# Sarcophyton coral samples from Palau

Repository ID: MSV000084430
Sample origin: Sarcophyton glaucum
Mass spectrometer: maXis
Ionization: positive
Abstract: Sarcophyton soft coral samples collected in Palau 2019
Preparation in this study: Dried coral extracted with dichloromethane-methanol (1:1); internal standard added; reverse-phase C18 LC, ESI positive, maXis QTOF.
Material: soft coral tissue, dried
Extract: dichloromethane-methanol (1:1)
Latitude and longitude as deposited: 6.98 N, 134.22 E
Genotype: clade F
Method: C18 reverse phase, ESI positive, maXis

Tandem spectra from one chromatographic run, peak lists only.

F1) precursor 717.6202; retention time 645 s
108.021:21 334.300:5 349.190:8 352.312:100 353.315:24 354.320:3 369.345:4 398.301:6 416.313:96 417.317:30 418.311:5 714.523:4

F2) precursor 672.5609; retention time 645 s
90.009:6 108.021:22 334.301:7 352.313:100 353.315:22 398.301:6 414.294:3 416.313:29 417.315:11 418.313:4 422.300:6 607.470:7 612.529:4 669.513:6 670.514:4 670.544:6

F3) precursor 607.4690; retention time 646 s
121.076:2 151.091:1 182.134:1 186.129:2 191.163:1 195.118:1 296.321:3 301.204:2 305.237:2 323.136:1 323.186:11 324.196:3 325.203:3 348.278:17 349.221:1 349.290:4 350.237:1 353.186:2 355.216:6 356.216:1 438.378:1 544.474:2 545.488:2 546.498:1 604.521:29 605.396:3 605.522:15 607.470:100

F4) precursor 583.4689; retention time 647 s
121.074:1 266.271:8 267.277:1 282.270:1 284.290:1 300.279:1 300.314:1 308.283:3 309.286:1 324.197:1 325.203:3 326.204:1 326.294:2 327.220:11 328.223:1 513.426:1 514.429:1 564.538:1 580.445:3 580.640:2 581.283:1 581.453:16 581.638:1 583.468:100

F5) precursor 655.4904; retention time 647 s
175.126:3 336.317:3 339.222:8 369.197:3 399.240:3 490.458:4 513.432:3 587.457:6 593.443:3 595.468:100 596.472:36 597.484:8 652.548:9 653.468:11 653.557:7 655.492:39

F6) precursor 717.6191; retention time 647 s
90.009:4 108.021:18 110.017:4 111.092:3 149.111:4 161.111:4 334.298:4 336.309:3 349.189:42 350.193:8 352.312:100 353.316:28 369.347:10 398.304:7 416.313:77 417.317:19 418.306:3 428.369:5 579.440:6 714.530:7 714.624:5 715.029:9 715.465:3 715.563:11

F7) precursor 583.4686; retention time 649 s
95.057:4 264.256:13 266.272:42 267.276:8 282.268:13 283.269:5 284.282:13 300.279:12 308.283:30 309.289:7 325.203:11 326.206:5 326.295:19 327.223:17 328.225:4 497.433:6 546.522:9 547.532:4 548.535:4 564.534:22 565.541:5 566.547:19 567.553:9 580.440:12 581.277:5 581.452:56 581.647:5 583.468:100

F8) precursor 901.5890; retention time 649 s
531.237:12 532.239:3 538.253:4 559.233:8 560.239:3 563.264:12 564.266:3 590.251:4 591.259:100 592.263:41 593.267:10 622.279:8 623.286:29 624.287:13 625.268:12 626.268:3 869.562:17 870.568:13 901.590:33

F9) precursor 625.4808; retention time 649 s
85.000:3 266.271:3 308.285:2 311.210:4 326.297:3 369.232:42 370.235:14 393.964:3 455.980:2 475.991:4 477.985:5 540.004:9 558.014:4 563.434:3 565.458:3 622.028:60 623.033:18 623.475:10 625.481:100

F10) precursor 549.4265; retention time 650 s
93.043:1 95.021:5 96.025:2 119.060:2 121.077:3 131.063:2 135.091:1 145.080:3 147.094:1 149.074:4 157.079:1 159.092:1 161.077:3 163.090:1 171.095:2 173.111:2 175.093:2 213.152:1 217.143:1 278.272:2 285.209:1 289.203:2 293.179:1 307.192:30 308.196:7 309.198:1 531.477:2 549.426:100

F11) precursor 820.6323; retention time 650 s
146.959:1 165.070:1 184.055:1 496.322:1 640.565:1 759.531:2 760.545:1 817.596:1 817.671:1 818.603:2 818.698:1 820.632:100

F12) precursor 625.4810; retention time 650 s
85.000:8 308.283:4 311.214:6 341.198:3 369.232:27 370.233:9 371.246:4 393.961:3 455.984:5 475.985:4 477.988:6 540.003:10 541.009:5 558.013:6 563.438:9 622.029:100 622.503:4 623.032:30 623.467:30 625.483:63

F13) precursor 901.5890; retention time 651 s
531.236:11 532.245:8 538.260:7 559.230:11 563.267:14 565.243:16 566.251:10 591.259:100 592.262:48 593.262:12 607.254:27 608.259:9 609.236:29 610.247:7 622.284:10 623.287:34 624.257:12 625.267:42 626.270:9 627.244:8 869.566:14 870.566:8 885.555:15 886.565:6 897.749:6 899.637:10 899.709:6 901.590:36

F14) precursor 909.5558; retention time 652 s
511.242:5 537.224:21 538.227:9 555.236:25 556.238:9 581.217:14 587.263:13 588.265:5 613.245:19 614.245:9 629.226:6 630.234:5 631.252:100 632.257:37 633.260:9 909.556:80

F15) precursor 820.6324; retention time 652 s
98.037:1 132.076:1 146.962:2 155.156:1 165.074:1 184.056:2 224.188:1 251.146:2 298.267:1 496.326:2 534.394:1 586.510:2 587.524:1 635.533:4 659.986:1 735.529:1 752.556:2 753.561:3 759.530:10 760.546:2 761.537:2 817.594:3 817.649:2 818.130:1 818.619:7 820.631:100

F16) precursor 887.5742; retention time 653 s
531.237:12 532.240:5 549.248:8 550.251:3 559.232:9 560.238:4 591.260:100 592.263:41 593.265:7 608.262:12 609.271:47 610.272:18 611.278:4 869.565:10 870.565:7 887.573:25

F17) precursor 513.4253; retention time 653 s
119.061:3 163.050:2 223.077:2 235.113:2 256.249:10 257.261:2 263.117:2 274.261:2 283.252:12 284.270:2 313.148:3 338.372:4 356.379:12 357.383:3 510.597:2 511.480:2 513.425:100

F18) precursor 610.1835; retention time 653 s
73.016:6 149.023:10 167.035:9 221.069:10 225.030:7 239.081:25 240.082:5 266.985:8 281.040:8 284.998:24 286.000:8 296.319:5 299.051:21 300.052:5 303.007:4 323.189:12 352.382:5 355.061:53 355.217:5 356.063:19 357.059:9 357.218:7 400.977:11 401.980:5 418.991:9 607.468:100 608.474:52 608.668:13

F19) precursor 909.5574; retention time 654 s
511.246:3 537.224:25 538.229:8 555.236:19 556.240:6 581.212:15 582.220:6 587.263:16 588.267:5 613.241:19 614.245:8 631.252:100 632.254:40 633.263:8 909.555:91

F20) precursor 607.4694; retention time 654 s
133.078:5 149.023:6 221.067:8 239.079:17 266.986:10 281.036:10 285.000:10 285.999:5 299.050:19 323.190:6 324.191:6 325.201:7 327.226:5 348.277:18 349.271:9 351.216:6 352.249:5 352.381:6 355.061:49 356.062:12 373.070:7 418.991:12 545.497:5 604.413:6 604.527:23 605.449:20 605.518:33 607.472:100

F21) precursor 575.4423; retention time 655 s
81.041:1 95.022:4 107.060:1 121.075:1 123.091:1 131.059:1 135.093:1 145.079:1 149.074:3 157.080:1 159.096:1 161.074:2 169.081:1 171.096:1 173.116:1 187.130:1 196.075:2 217.142:1 285.206:1 291.217:3 292.225:1 307.191:17 308.196:4 323.186:1 572.472:2 573.409:1 573.451:2 575.441:100

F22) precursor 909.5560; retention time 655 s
537.222:25 538.230:10 555.235:21 556.238:9 581.214:16 582.218:6 587.262:16 588.262:6 613.241:15 614.246:6 631.252:100 632.256:44 633.260:9 909.556:83

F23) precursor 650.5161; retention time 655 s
330.265:9 331.269:3 332.283:5 348.274:1 394.268:23 395.271:6 396.276:1 404.303:1 422.299:2 586.516:34 587.518:14 588.519:3 589.445:1 635.491:1 647.556:2 648.444:1 648.517:1 648.557:1 650.516:100

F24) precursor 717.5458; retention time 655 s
237.075:4 349.189:100 350.194:17 352.314:5 369.341:9 416.312:6 428.363:4 459.346:4 714.019:5 714.527:15 715.029:11 715.559:11 715.585:12 717.545:90

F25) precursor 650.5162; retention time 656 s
330.267:11 331.269:3 332.282:5 348.280:2 394.269:27 395.271:6 396.266:2 586.516:41 587.519:16 588.520:3 635.492:1 650.516:100

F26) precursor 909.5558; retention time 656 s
511.239:4 537.225:24 538.225:11 555.236:25 556.239:9 581.216:14 582.221:6 587.264:16 588.266:6 613.242:20 614.246:8 631.252:100 632.257:39 633.261:10 909.555:83

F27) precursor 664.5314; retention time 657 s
123.017:1 136.052:2 206.132:1 279.110:3 323.134:1 344.285:14 345.286:4 346.297:2 358.304:1 362.302:2 408.283:36 409.289:8 410.281:4 422.311:2 495.262:2 600.456:1 600.533:37 601.537:16 602.537:4 607.513:1 649.506:1 661.483:4 661.540:3 662.493:2 662.539:3 664.531:100

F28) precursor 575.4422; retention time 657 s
95.020:4 121.076:5 149.109:4 159.096:5 196.076:100 197.075:4 235.110:4 237.092:6 307.193:6 308.199:4 317.194:10 324.355:4 356.182:4 377.211:4 572.471:16 573.357:5 573.412:9 573.443:9 573.526:10 575.445:74

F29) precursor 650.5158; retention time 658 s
113.034:1 137.058:2 330.268:12 331.271:2 332.281:5 348.277:2 394.268:29 395.270:7 396.267:2 586.516:38 587.519:16 588.523:3 650.516:100

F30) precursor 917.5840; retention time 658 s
480.247:2 503.241:7 504.243:3 520.242:2 521.252:6 551.262:2 552.271:13 553.272:3 565.242:12 566.247:5 579.258:32 580.263:19 581.267:4 606.246:7 607.254:25 608.257:10 638.274:4 639.282:68 640.285:26 641.286:7 799.555:7 800.562:4 858.570:4 859.572:4 885.557:42 886.561:30 887.565:8 917.584:100

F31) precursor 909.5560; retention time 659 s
511.240:4 537.223:25 538.231:10 539.233:5 555.236:23 556.238:7 581.215:12 582.224:5 587.264:17 588.259:5 613.241:23 614.249:8 629.224:4 630.241:3 631.252:100 632.257:44 633.260:7 909.554:78

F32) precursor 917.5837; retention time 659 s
503.243:11 504.246:4 521.252:8 522.258:3 547.231:3 552.271:16 553.276:6 565.243:17 566.245:6 579.260:50 580.263:26 581.269:6 606.248:10 607.254:38 608.258:11 609.262:3 638.273:4 639.281:84 640.284:36 641.287:9 799.556:10 800.558:6 858.570:6 859.575:3 885.557:51 886.560:33 887.565:9 917.584:100

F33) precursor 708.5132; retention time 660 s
439.197:14 440.202:4 495.264:73 496.265:26 497.271:4 551.327:100 552.331:33 553.332:5 607.390:96 608.393:37 609.397:8 663.454:85 664.458:40 665.460:8 708.511:4

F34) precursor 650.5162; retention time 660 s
84.998:3 137.060:2 187.131:2 189.140:2 262.200:2 275.120:2 330.267:12 332.283:6 333.199:2 348.278:3 384.287:3 385.289:2 394.268:29 395.276:7 428.362:3 563.468:4 586.517:46 587.518:22 588.515:4 589.448:2 591.468:3 647.430:6 647.487:4 647.536:7 648.439:2 648.553:6 648.732:4 650.515:100

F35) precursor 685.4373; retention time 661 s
685.437:100

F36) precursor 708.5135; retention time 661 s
439.197:16 440.202:3 495.263:78 496.267:27 497.268:5 551.327:99 552.331:40 553.333:7 607.390:100 608.394:41 609.396:10 663.454:79 664.457:42 665.459:8 708.514:4

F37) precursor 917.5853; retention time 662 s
254.235:4 503.246:8 520.249:5 521.254:6 551.265:7 552.269:18 553.269:4 565.244:19 566.243:7 579.258:39 580.261:20 581.269:5 593.242:5 606.249:8 607.251:32 608.262:10 639.281:79 640.286:36 641.285:6 685.442:7 686.438:4 799.551:5 800.565:4 858.564:3 885.558:40 886.565:20 887.575:8 917.584:100

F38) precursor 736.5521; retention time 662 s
74.066:9 358.300:2 374.294:1 416.307:17 417.311:5 418.326:2 480.308:24 481.312:7 482.305:2 614.548:4 615.554:2 630.541:2 631.545:1 669.540:2 670.548:1 672.553:27 673.558:11 674.559:2 675.561:1 721.534:1 736.554:100

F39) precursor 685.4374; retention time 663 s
685.437:100

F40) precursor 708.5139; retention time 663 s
439.197:16 440.202:4 495.263:87 496.266:28 497.267:4 551.327:100 552.330:39 553.333:6 607.391:97 608.394:40 609.395:8 663.454:76 664.459:39 665.460:7 708.517:4

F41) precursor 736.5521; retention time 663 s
74.066:6 194.061:1 358.303:2 416.308:17 417.310:6 418.319:2 480.308:26 481.312:7 482.309:2 614.547:3 615.545:1 630.538:2 631.547:1 669.544:2 672.555:27 673.558:13 674.563:4 736.555:100

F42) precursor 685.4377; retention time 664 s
685.437:100 685.563:1

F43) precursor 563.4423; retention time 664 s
95.021:8 107.059:1 119.060:2 121.076:1 131.062:2 133.078:1 135.093:2 145.079:1 147.095:1 149.074:6 159.096:1 161.075:2 161.111:1 163.091:1 279.220:1 285.209:1 307.192:31 308.195:7 325.204:1 560.519:2 563.442:100

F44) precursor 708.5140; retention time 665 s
439.199:14 440.199:5 495.262:88 496.265:31 551.327:100 552.332:41 553.333:5 607.390:84 608.394:30 609.394:7 639.494:3 663.453:65 664.458:38 665.462:7 708.508:4

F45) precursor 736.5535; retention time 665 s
74.066:2 278.158:1 358.300:2 361.265:1 374.296:2 416.308:15 417.308:5 418.322:2 428.365:1 429.371:2 454.292:4 480.307:26 481.313:7 481.360:2 482.309:2 600.538:1 614.548:2 630.542:3 669.540:3 670.551:2 671.545:1 672.555:30 673.560:13 674.559:3 733.585:1 733.613:2 734.598:2 736.555:100

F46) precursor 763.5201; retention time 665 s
101.044:100 102.045:7 102.099:13 103.103:8 203.161:6 224.189:4 334.308:8 353.321:4 369.343:4 377.224:11 378.223:10 383.357:6 394.324:12 395.321:7 399.305:4 418.311:6 440.320:4 441.314:5 445.254:4 459.324:11 559.523:6 563.438:5 564.449:6 709.511:4 760.596:20 760.694:5 761.549:8 761.621:11

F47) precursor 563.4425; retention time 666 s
93.042:1 95.021:9 107.060:2 119.060:1 121.076:2 131.063:2 133.077:1 135.094:1 145.079:2 147.095:1 149.074:5 157.080:1 159.096:1 161.075:2 161.112:1 163.091:1 189.145:1 285.209:2 307.193:31 308.196:7 325.204:1 560.519:3 563.442:100

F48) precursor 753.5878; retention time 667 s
81.042:1 133.083:1 147.095:1 161.109:1 203.160:1 217.181:1 294.303:1 307.289:1 349.188:1 361.268:5 362.270:1 365.294:1 392.282:1 469.308:11 470.312:4 497.343:23 498.346:5 499.349:2 563.439:1 620.556:1 621.546:2 751.513:1 751.609:1 753.589:100

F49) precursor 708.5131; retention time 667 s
166.085:3 167.131:3 439.198:11 440.207:12 495.263:87 496.270:27 497.260:3 551.329:100 552.331:31 553.339:3 563.443:4 607.393:84 608.392:32 609.391:8 639.498:10 640.503:7 644.557:4 645.566:4 663.453:65 664.458:27 665.459:11 705.467:3 705.550:6 706.455:3

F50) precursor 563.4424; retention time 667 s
93.041:1 95.021:10 107.059:2 119.060:2 121.076:2 131.062:1 133.078:1 135.093:2 145.079:2 147.095:1 149.074:6 159.095:1 161.075:2 161.112:1 163.091:1 173.113:1 279.217:1 285.209:2 307.192:33 308.196:7 325.203:1 560.519:5 561.521:1 563.442:100

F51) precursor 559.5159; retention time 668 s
95.021:21 95.058:2 107.059:4 121.076:4 131.061:5 133.078:3 135.094:4 145.079:4 147.095:3 149.074:14 157.079:2 159.096:4 161.075:6 161.113:3 173.112:3 285.209:5 307.193:81 308.196:5 325.205:3 559.516:100
